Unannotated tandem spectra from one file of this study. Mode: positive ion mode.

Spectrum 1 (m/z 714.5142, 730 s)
m/z, Intensität (%)
143.1060, 8
197.1002, 6
243.1080, 6
261.1285, 6
443.2672, 6
466.2515, 7
568.3447, 12
595.3766, 8
595.3805, 12
595.3843, 10
595.3882, 35
622.3662, 9
712.5152, 6
714.5076, 14
714.5118, 22
714.5161, 34
714.5203, 100
714.5245, 24

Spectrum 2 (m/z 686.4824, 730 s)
m/z, Intensität (%)
133.0888, 9
215.1115, 5
243.1055, 4
419.2445, 4
465.2523, 13
466.2549, 7
493.3169, 6
567.3882, 13
568.3937, 9
595.3882, 100
596.3912, 49
597.3873, 6
597.3989, 4
668.5448, 3
669.4563, 6
670.4625, 4
684.5626, 13
686.4824, 7

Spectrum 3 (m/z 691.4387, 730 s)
m/z, Intensität (%)
145.1016, 1
155.1099, 1
523.3017, 1
572.3905, 1
598.3765, 1
635.3801, 1
672.4772, 1
689.4957, 1
689.5165, 4
689.5248, 7
691.4391, 100

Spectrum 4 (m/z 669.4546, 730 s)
m/z, Intensität (%)
335.1158, 8
345.1733, 9
409.1941, 8
410.1920, 9
419.2380, 15
419.2445, 22
420.2481, 11
465.2489, 41
466.2515, 9
466.2618, 9
493.3169, 48
494.3212, 12
523.2981, 9
567.3920, 23
568.3900, 9
595.3882, 100
596.3873, 21
596.3950, 23

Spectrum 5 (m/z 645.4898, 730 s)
m/z, Intensität (%)
111.1176, 1
171.1055, 1
469.3516, 1
643.4759, 1
643.4839, 1
645.4898, 41
645.4938, 100

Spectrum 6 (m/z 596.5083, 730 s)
m/z, Intensität (%)
97.1022, 5
133.0852, 4
133.0870, 7
133.0907, 6
579.4785, 7
579.4822, 15
579.4861, 32
579.4899, 42
580.4832, 15
580.4870, 8
580.4908, 14
580.4946, 5
581.4888, 3
581.4963, 4
581.5002, 4
596.5070, 13
596.5108, 100
596.5147, 71

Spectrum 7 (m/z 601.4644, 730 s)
m/z, Intensität (%)
109.1029, 1
123.0807, 1
199.1733, 1
253.1440, 1
601.4613, 14
601.4651, 51
601.4691, 100

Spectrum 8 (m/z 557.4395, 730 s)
m/z, Intensität (%)
557.4384, 29
557.4421, 100
557.4683, 1
557.4720, 1

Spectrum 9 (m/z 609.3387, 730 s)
m/z, Intensität (%)
99.0805, 12
99.0821, 8
108.0852, 5
115.0735, 6
115.0752, 6
117.0928, 10
118.0953, 6
157.1239, 4
173.1581, 4
175.1329, 5
227.1371, 4
233.1760, 5
253.1943, 4
291.2181, 4
609.3348, 31
609.3387, 46
609.3427, 100
609.3466, 51

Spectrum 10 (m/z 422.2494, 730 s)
m/z, Intensität (%)
119.0866, 67
119.0883, 100
119.0900, 32
120.0889, 12
121.1006, 10
127.1496, 6
149.0244, 18
149.0282, 6
150.0292, 7
151.0316, 11
270.3192, 7
304.1684, 6
304.1739, 9
304.1767, 16
406.2202, 7
422.2460, 69
422.2493, 56
422.2525, 75

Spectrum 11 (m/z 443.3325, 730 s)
m/z, Intensität (%)
102.0918, 17
105.0736, 15
107.0869, 21
118.0764, 20
135.1165, 26
153.1656, 20
163.1509, 17
341.2387, 16
399.2530, 15
399.2592, 15
411.2136, 15
425.3398, 16
427.3040, 18
427.3105, 15
443.3271, 22
443.3304, 16
443.3338, 30
443.3371, 100

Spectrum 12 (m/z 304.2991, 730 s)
m/z, Intensität (%)
189.1313, 6
212.2333, 6
212.2425, 5
212.2563, 7
213.2429, 5
245.1945, 5
304.3035, 100

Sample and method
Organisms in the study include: Penicillium atramentosum, Vibrio cholerae O1 biovar El Tor
MS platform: timsTOF fleX
Preparation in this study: LC-TIMS-MS/MS and MALDI-TIMS-qTOF imaging on a timsTOF fleX; samples at 1 mg/mL in methanol.
Sample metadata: method: timsTOF fleX
Data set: TIMSCONVERT Raw Data LC-TIMS-MS/MS MALDI-TIMS-qTOF-DD MAALDI-TIMS-qTOF-IMS
